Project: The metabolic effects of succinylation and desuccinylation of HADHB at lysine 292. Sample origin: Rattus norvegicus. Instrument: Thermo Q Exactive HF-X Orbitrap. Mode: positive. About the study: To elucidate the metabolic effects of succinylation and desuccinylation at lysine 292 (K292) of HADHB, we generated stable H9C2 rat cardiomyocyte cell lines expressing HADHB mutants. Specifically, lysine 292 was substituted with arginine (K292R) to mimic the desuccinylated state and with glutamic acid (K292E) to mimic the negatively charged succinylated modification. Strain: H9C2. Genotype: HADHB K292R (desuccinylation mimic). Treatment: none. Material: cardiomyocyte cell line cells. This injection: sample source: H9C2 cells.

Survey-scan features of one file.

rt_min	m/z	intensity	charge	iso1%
3.19	233.0836	8.8e5	-	-
3.19	353.7029	8.5e5	-	-
3.19	473.6420	8.2e5	-	-
3.21	120.0257	1.1e6	-	-
3.21	500.2701	9.9e5	-	-
3.21	474.0447	9.5e5	-	-
3.21	560.9769	8.8e5	3	130
3.22	180.1020	1.0e7	1	9
3.22	344.0089	4.9e6	-	-
3.22	450.5915	4.4e6	3	107
3.22	429.7582	4.3e6	2	57
3.22	621.5672	4.0e6	-	-
3.22	338.9458	3.0e6	-	-
3.22	891.7797	1.4e6	-	-
3.22	506.7840	1.1e6	-	-
3.22	891.2083	8.3e5	-	-
3.23	579.3078	3.2e6	2	69
3.23	268.6477	1.9e6	-	-
3.23	891.6397	1.7e6	-	-
3.23	891.4972	1.6e6	-	-
3.23	414.0407	1.5e6	-	-
3.23	675.3806	1.2e6	2	58
3.23	480.2612	8.6e5	-	-
3.23	517.2993	8.2e5	-	-
3.24	892.0682	1.5e6	-	-
3.24	891.9252	1.5e6	-	-
3.24	503.2994	1.2e6	-	-
3.24	353.4527	1.0e6	-	-
3.24	525.2778	1.0e6	-	-
3.24	506.9433	9.7e5	3	119
3.26	430.0112	3.2e6	-	-
3.26	413.8401	1.9e6	-	-
3.26	183.1129	1.3e6	-	-
3.26	891.3526	1.0e6	-	-
3.26	344.6096	1.0e6	-	-
3.27	241.1088	4.3e6	2	34
3.27	595.2944	3.3e6	2	74
3.27	505.7671	2.9e6	2	59
3.27	481.2112	2.5e6	1	26
3.27	556.3061	2.0e6	-	-
3.27	560.2849	1.7e6	2	52
3.27	313.0254	1.7e6	-	-
3.27	335.1259	1.5e6	-	-
3.27	313.1924	1.1e6	-	-
3.27	391.2346	1.1e6	-	-
3.27	552.3974	9.2e5	-	-
3.27	282.9642	8.9e5	-	-
3.27	440.6817	8.0e5	-	-
3.28	555.8061	6.7e6	-	-
3.28	576.0487	5.6e6	-	-
3.28	555.5540	5.0e6	2	89
3.28	575.7988	4.3e6	2	92
3.28	506.0188	3.3e6	2	34
3.28	495.6063	2.6e6	3	77
3.28	194.0813	2.3e6	-	-
3.28	880.3580	2.0e6	1	50
3.28	120.0559	1.6e6	-	-
3.28	478.5936	1.2e6	-	-
3.28	471.9311	1.1e6	3	111
3.28	620.8829	1.0e6	-	-
3.28	390.9823	8.7e5	-	-
3.29	459.2809	2.3e6	-	-
3.29	481.2611	1.5e6	3	134
3.29	740.3979	1.1e6	3	84
3.29	197.0791	9.6e5	-	-
3.29	525.4408	8.8e5	-	-
3.31	233.0948	4.9e6	-	-
3.31	576.5489	1.8e6	-	-
3.31	528.7993	1.3e6	-	-
3.31	564.0488	1.1e6	-	-
3.31	481.4260	9.9e5	3	124
3.31	484.3146	9.2e5	-	-
3.31	783.8538	8.9e5	-	-
3.32	359.1964	2.7e6	2	46
3.32	601.9700	2.6e6	3	135
3.32	338.6868	2.5e6	2	40
3.32	446.2584	2.1e6	-	-
3.32	359.4478	2.0e6	-	-
3.32	577.5594	1.5e6	-	-
3.32	496.2764	1.4e6	-	-
3.32	151.0967	1.2e6	-	-
3.32	514.7822	1.1e6	-	-
3.32	167.1543	9.8e5	-	-
3.33	414.2424	9.9e6	3	61
3.33	391.7176	6.9e6	2	48
3.33	391.9713	6.0e6	2	26
3.33	557.8180	2.5e6	2	36
3.33	446.6564	2.1e6	-	-
3.33	522.2940	1.6e6	-	-
3.33	508.7733	1.1e6	-	-
3.33	485.0535	9.1e5	-	-
3.34	719.4234	6.3e6	2	71
3.34	351.8636	5.8e6	3	71
3.34	627.8347	4.9e6	2	78
3.34	679.0511	4.4e6	3	101
3.34	602.0808	2.3e6	2	77
3.34	288.0690	2.1e6	2	33
3.34	187.0455	2.0e6	-	-
3.34	557.5660	1.8e6	2	84
3.34	558.0641	1.8e6	-	-
3.34	620.8610	1.5e6	-	-
3.34	487.0895	1.4e6	-	-
3.34	486.9216	1.4e6	-	-
3.34	618.2019	1.3e6	-	-
3.34	446.8560	1.1e6	-	-
3.34	575.1318	8.6e5	-	-
3.34	368.5469	8.0e5	-	-
3.36	170.1172	5.3e6	-	-
3.36	446.4544	3.1e6	-	-
3.36	142.1226	2.8e6	-	-
3.36	210.1095	2.0e6	-	-
3.36	559.0578	1.7e6	2	88
3.36	530.7717	1.3e6	-	-
3.36	585.6635	1.0e6	-	-
3.36	621.8193	9.9e5	-	-
3.36	124.1121	8.1e5	-	-
3.36	478.9250	8.0e5	-	-
3.37	188.1280	6.0e6	-	-
3.37	245.1865	2.3e6	-	-
3.37	495.2392	1.1e6	-	-
3.37	470.1585	1.0e6	-	-
3.37	213.9826	1.0e6	-	-
3.37	155.0704	7.9e5	-	-
3.38	733.4319	5.7e6	2	79
3.38	341.6987	4.5e6	2	34
3.38	559.3150	2.2e6	-	-
3.38	586.3199	1.9e6	-	-
3.38	613.3216	1.4e6	3	99
3.38	505.9464	1.3e6	-	-
3.38	83.0659	1.3e6	-	-
3.38	455.2627	9.6e5	3	88
3.38	97.0891	8.8e5	-	-
3.38	237.1096	8.4e5	-	-
3.38	121.0890	8.1e5	-	-
3.39	433.2455	8.9e6	1	26
3.39	123.1169	5.6e6	-	-
3.39	107.0857	3.6e6	-	-
3.39	341.9500	3.6e6	-	-
3.39	169.1223	3.3e6	-	-
3.39	151.1118	2.9e6	-	-
3.39	381.1014	1.6e6	-	-
3.39	361.1961	1.5e6	3	66
3.39	563.8059	1.5e6	-	-
3.39	827.9171	1.0e6	2	112
3.39	621.9389	9.0e5	-	-
3.41	579.8009	3.8e6	-	-
3.41	579.5492	3.3e6	2	70
3.41	579.2978	1.9e6	-	-
3.41	802.4507	1.3e6	-	-
3.41	802.7776	8.6e5	-	-
3.41	135.0806	8.2e5	-	-
3.42	520.3318	7.8e6	1	23
3.42	438.1364	3.7e6	1	22
3.42	585.2951	2.2e6	-	-
3.42	555.8219	2.1e6	-	-
3.42	609.8498	1.9e6	-	-
3.42	403.0478	1.3e6	-	-
3.43	258.1151	1.6e6	-	-
3.43	472.0299	1.5e6	-	-
3.43	503.3050	1.1e6	-	-
3.43	643.4790	1.0e6	-	-
3.43	525.2847	1.0e6	-	-
3.43	253.1419	7.9e5	-	-
3.43	85.0845	7.7e5	-	-
3.43	99.5317	7.4e5	-	-
3.45	80.0500	9.1e6	-	-
3.45	407.2013	6.7e6	2	60
3.45	514.6193	3.1e6	3	56
3.45	199.0945	3.0e6	-	-
3.45	837.7430	2.0e6	3	116
3.45	170.0815	1.9e6	-	-
3.45	692.3690	1.9e6	-	-
3.45	472.2785	1.6e6	-	-
3.45	692.2010	1.5e6	-	-
3.45	437.2391	1.3e6	-	-
3.45	126.0918	1.3e6	-	-
3.45	643.3091	1.2e6	-	-
3.45	202.0897	1.2e6	-	-
3.45	260.1862	1.1e6	-	-
3.45	741.7277	1.1e6	-	-
3.45	211.0944	9.1e5	-	-
3.45	484.2633	7.8e5	-	-
3.45	204.1234	7.5e5	-	-
3.46	481.2115	2.5e6	-	-
3.46	671.5909	2.3e6	2	63
3.46	671.3376	2.2e6	2	127
3.46	500.2785	1.7e6	3	94
3.46	606.6425	1.3e6	3	100
3.46	146.0193	9.2e5	-	-
3.46	192.0638	8.5e5	-	-
3.46	157.1222	8.5e5	-	-
3.46	214.0899	8.4e5	-	-
3.47	395.4732	9.8e6	2	27
3.47	241.1089	3.0e6	2	32
3.47	505.4937	1.7e6	-	-
3.47	486.4284	1.5e6	-	-
3.47	195.0998	1.2e6	-	-
3.47	228.1049	1.2e6	-	-
3.47	505.2934	1.1e6	-	-
3.47	531.3017	1.1e6	-	-
3.47	354.7057	1.0e6	-	-
3.48	529.2886	7.2e6	2	64
3.48	683.7207	4.0e6	3	122
3.48	533.3045	3.0e6	3	83
3.48	468.2638	1.5e6	-	-
3.48	199.1326	1.3e6	-	-
3.48	366.2032	1.1e6	-	-
3.48	464.2072	8.5e5	-	-
3.48	202.9700	7.7e5	-	-
3.49	526.6262	1.6e6	3	96
3.49	580.3039	1.3e6	-	-
3.49	395.5394	1.2e6	-	-
3.49	632.7467	1.1e6	-	-
3.49	920.9665	1.1e6	-	-
3.49	486.5956	1.1e6	-	-
3.49	588.8079	9.2e5	-	-
3.49	618.3249	7.7e5	-	-
3.49	234.1490	7.6e5	-	-
3.51	80.0500	8.5e6	-	-
3.51	387.1430	7.4e6	1	24
3.51	583.3022	4.7e6	2	36
3.51	557.8095	2.8e6	2	75
3.51	423.2328	2.7e6	3	51
3.51	525.6137	2.2e6	3	95
3.51	149.1175	1.4e6	-	-
3.51	708.4050	1.2e6	2	98
3.51	356.5365	1.2e6	-	-
3.51	632.5458	9.7e5	-	-
3.51	269.1356	9.7e5	-	-
3.51	742.3694	8.8e5	-	-
3.51	213.1113	7.7e5	-	-
3.52	577.3216	6.9e6	3	90
3.52	564.3589	4.5e6	-	-
3.52	583.0532	3.2e6	2	74
3.52	726.4344	3.1e6	2	71
3.52	441.0900	3.0e6	-	-
3.52	558.0574	2.6e6	-	-
3.52	640.3282	2.3e6	2	92
3.52	604.3210	2.0e6	-	-
3.52	702.9724	1.8e6	-	-
3.52	604.5710	1.4e6	-	-
3.52	290.1428	1.4e6	-	-
3.52	552.2503	1.2e6	-	-
3.52	128.0531	1.1e6	-	-
3.52	865.4747	9.8e5	-	-
3.52	270.1123	9.0e5	-	-
3.53	160.0429	7.0e6	-	-
3.53	740.4319	3.7e6	2	65
3.53	335.1063	3.6e6	-	-
3.53	705.6218	2.5e6	2	127
3.53	114.0376	2.5e6	-	-
3.53	439.8391	2.0e6	-	-
3.53	439.6364	1.9e6	-	-
3.53	585.9807	1.8e6	-	-
3.53	777.9399	1.6e6	-	-
3.53	602.3021	1.4e6	-	-
3.53	174.0587	1.3e6	-	-
3.53	585.1288	1.1e6	-	-
3.53	311.1223	1.0e6	-	-
3.53	981.7711	9.4e5	-	-
3.53	520.1402	8.2e5	-	-
3.55	81.5211	5.2e6	-	-
3.55	375.0987	3.9e6	1	18
3.55	605.3141	2.5e6	-	-
3.55	585.4808	2.2e6	3	149
3.55	439.4382	2.2e6	-	-
3.55	88.2772	1.4e6	-	-
3.55	177.1119	1.0e6	-	-
3.55	514.9455	9.8e5	-	-
3.55	88.2807	9.5e5	-	-
3.56	669.9678	6.0e6	-	-
3.56	669.5674	4.2e6	1	21
3.56	585.6460	3.9e6	-	-
3.56	670.1722	3.9e6	-	-
3.56	705.8733	3.5e6	2	58
3.56	316.2238	2.0e6	-	-
3.56	767.4124	1.6e6	3	109
3.56	621.4403	1.2e6	-	-
3.56	192.1025	1.0e6	-	-
3.56	347.2128	9.2e5	-	-
3.57	669.7622	4.8e6	-	-
3.57	658.0659	3.1e6	-	-
3.57	670.1631	2.6e6	-	-
3.57	658.3553	2.4e6	-	-
3.57	129.0914	2.4e6	-	-
3.57	528.6322	2.2e6	3	94
3.57	709.7137	1.7e6	-	-
3.57	567.2963	1.3e6	-	-
3.57	433.5151	1.3e6	-	-
3.57	273.1345	1.2e6	-	-
3.57	347.0122	1.2e6	-	-
3.58	658.2101	3.2e6	-	-
3.58	403.9704	2.5e6	-	-
3.58	403.7172	2.2e6	2	56
3.58	670.3687	2.0e6	-	-
3.58	152.0163	1.5e6	-	-
3.58	359.1344	1.2e6	-	-
3.58	147.0307	1.0e6	-	-
3.58	433.2641	8.3e5	-	-
3.60	709.3795	3.5e6	-	-
3.60	767.5744	2.0e6	-	-
3.60	659.5626	1.7e6	2	53
3.60	709.0433	1.6e6	-	-
3.60	709.1242	8.6e5	-	-
3.61	398.9789	1.9e6	-	-
3.61	155.1181	1.9e6	-	-
3.61	398.7265	1.7e6	-	-
3.61	586.5513	1.1e6	-	-
3.61	424.8262	9.8e5	-	-
3.61	659.3078	9.3e5	-	-
3.62	272.1318	5.4e6	-	-
3.62	588.1499	3.4e6	-	-
3.62	128.1075	2.7e6	-	-
3.62	608.3864	2.0e6	-	-
3.62	586.8044	1.4e6	1	49
3.62	588.4861	1.3e6	-	-
3.62	537.1645	1.1e6	-	-
3.62	672.7689	1.0e6	-	-
3.62	579.8101	9.7e5	-	-
3.62	495.2801	8.2e5	-	-
3.63	427.9007	2.0e6	3	75
3.63	587.9812	1.8e6	3	122
3.63	672.5707	1.8e6	-	-
3.63	255.1208	1.6e6	-	-
3.63	927.9656	1.4e6	2	105
3.63	611.1830	1.1e6	-	-
3.63	815.4267	8.8e5	-	-
3.65	186.1363	2.9e6	-	-
3.65	375.2130	1.6e6	-	-
3.65	491.0541	8.1e5	-	-
3.66	155.1068	2.5e6	-	-
3.66	537.9757	2.1e6	3	73
3.66	536.2976	1.5e6	2	98
3.66	684.3922	1.4e6	-	-
3.66	621.3234	1.2e6	-	-
3.66	797.8195	8.1e5	-	-
3.67	436.1737	4.9e6	1	21
3.67	523.3002	3.2e6	3	88
3.67	562.3278	1.8e6	2	65
3.67	346.8133	1.2e6	-	-
3.67	209.1158	1.0e6	-	-
3.67	303.1742	1.0e6	-	-
3.67	307.0827	7.4e5	-	-
3.68	530.2824	6.8e6	3	79
3.68	109.1015	5.1e6	-	-
3.68	127.1117	2.4e6	-	-
3.68	163.0863	1.4e6	-	-
3.68	137.0598	1.0e6	-	-
3.68	145.1222	8.7e5	-	-
3.68	95.0497	8.6e5	-	-
3.70	809.6212	9.5e6	-	-
3.70	172.1333	7.2e6	1	12
3.70	809.8315	6.0e6	-	-
3.70	809.0290	5.9e6	1	61
3.70	681.6117	1.7e6	-	-
3.70	524.2981	1.3e6	-	-
3.70	652.4111	9.9e5	-	-
3.70	252.1009	8.8e5	-	-
3.71	812.6291	2.6e6	-	-
3.71	600.3253	2.5e6	2	50
3.71	681.3629	1.8e6	-	-
3.71	503.1958	1.2e6	-	-
3.71	708.5773	1.0e6	-	-
3.71	83.0550	9.3e5	-	-
3.71	512.3462	8.9e5	-	-
3.71	182.1907	8.7e5	-	-
3.71	546.7751	8.1e5	-	-
3.72	812.0272	4.1e6	-	-
3.72	590.6525	2.5e6	-	-
3.72	811.8303	2.3e6	-	-
3.72	590.4840	2.1e6	3	78
3.72	600.0721	1.7e6	2	73
3.72	153.0547	1.5e6	-	-
3.72	778.6950	1.5e6	-	-
3.72	447.6875	1.2e6	-	-
3.72	590.9838	1.1e6	-	-
3.72	590.3138	9.3e5	-	-
3.72	812.8218	9.3e5	-	-
3.72	594.3219	8.3e5	-	-
3.72	257.1320	8.1e5	-	-
3.73	812.4253	4.5e6	-	-
3.73	812.2259	4.3e6	-	-
3.73	629.3481	2.7e6	2	70
3.73	894.3704	1.5e6	1	53
3.73	778.5560	1.4e6	-	-
3.73	595.6931	1.3e6	-	-
3.73	299.1870	9.5e5	-	-
3.75	681.4875	1.3e6	-	-
3.75	173.1171	9.0e5	-	-
3.76	203.1392	7.7e6	-	-
3.76	684.1980	8.0e5	-	-
3.77	80.0500	8.3e6	-	-
3.77	636.6043	1.3e6	-	-
3.77	566.6680	1.3e6	-	-
3.77	636.3525	1.0e6	2	110
3.77	708.7795	7.9e5	-	-
3.77	199.1326	7.5e5	-	-
3.78	204.1047	9.6e6	1	11
3.78	478.1847	1.0e6	-	-
3.78	98.0141	9.5e5	-	-
